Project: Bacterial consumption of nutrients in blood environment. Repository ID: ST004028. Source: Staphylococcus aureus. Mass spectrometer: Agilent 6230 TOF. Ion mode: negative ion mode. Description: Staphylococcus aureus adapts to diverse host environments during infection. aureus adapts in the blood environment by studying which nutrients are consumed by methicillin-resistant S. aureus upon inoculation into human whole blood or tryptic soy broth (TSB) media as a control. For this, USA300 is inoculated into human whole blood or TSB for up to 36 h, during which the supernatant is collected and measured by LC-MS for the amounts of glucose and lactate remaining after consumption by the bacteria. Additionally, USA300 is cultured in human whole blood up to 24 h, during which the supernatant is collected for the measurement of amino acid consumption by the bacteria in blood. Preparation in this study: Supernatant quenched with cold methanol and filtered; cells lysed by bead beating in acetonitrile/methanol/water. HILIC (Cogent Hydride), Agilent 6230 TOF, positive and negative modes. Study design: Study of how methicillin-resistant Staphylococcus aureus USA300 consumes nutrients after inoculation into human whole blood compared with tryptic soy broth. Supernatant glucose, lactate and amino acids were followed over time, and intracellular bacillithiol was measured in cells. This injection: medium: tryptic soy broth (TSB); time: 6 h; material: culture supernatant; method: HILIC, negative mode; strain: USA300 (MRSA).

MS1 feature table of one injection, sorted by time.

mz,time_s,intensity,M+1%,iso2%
415.124,679,1.6e4,-,-
371.122,679,1.4e4,-,-
260.124,679,7.9e3,-,-
539.230,679,7.4e3,-,-
212.020,679,7.0e3,-,-
323.078,679,6.2e3,-,-
434.171,679,5.7e3,-,-
283.104,680,4.9e4,-,-
375.151,680,3.1e4,-,-
373.207,680,2.5e4,-,-
566.279,680,1.7e4,-,-
501.246,680,1.3e4,-,-
416.203,680,1.2e4,-,-
925.514,680,7.7e3,-,-
245.058,680,6.4e3,-,-
800.499,680,6.1e3,-,-
453.209,681,4.3e4,34,14
629.308,681,4.1e4,38,-
396.188,681,2.9e4,-,-
803.420,681,1.6e4,-,-
590.334,681,1.3e4,-,-
847.421,681,9.3e3,-,-
407.235,681,8.8e3,-,-
402.191,681,8.7e3,-,-
536.308,681,8.6e3,-,-
359.192,681,8.1e3,-,-
592.288,681,7.7e3,-,-
738.391,681,7.1e3,-,-
399.098,681,6.7e3,-,-
736.385,681,5.8e3,-,-
423.225,682,4.0e4,-,-
380.228,682,2.6e4,-,-
485.228,682,2.4e4,-,-
705.374,682,1.7e4,-,-
526.332,682,1.4e4,44,-
480.208,682,1.2e4,-,-
774.447,682,8.9e3,-,-
768.340,682,8.7e3,-,-
511.263,682,8.0e3,-,-
744.435,682,7.3e3,-,-
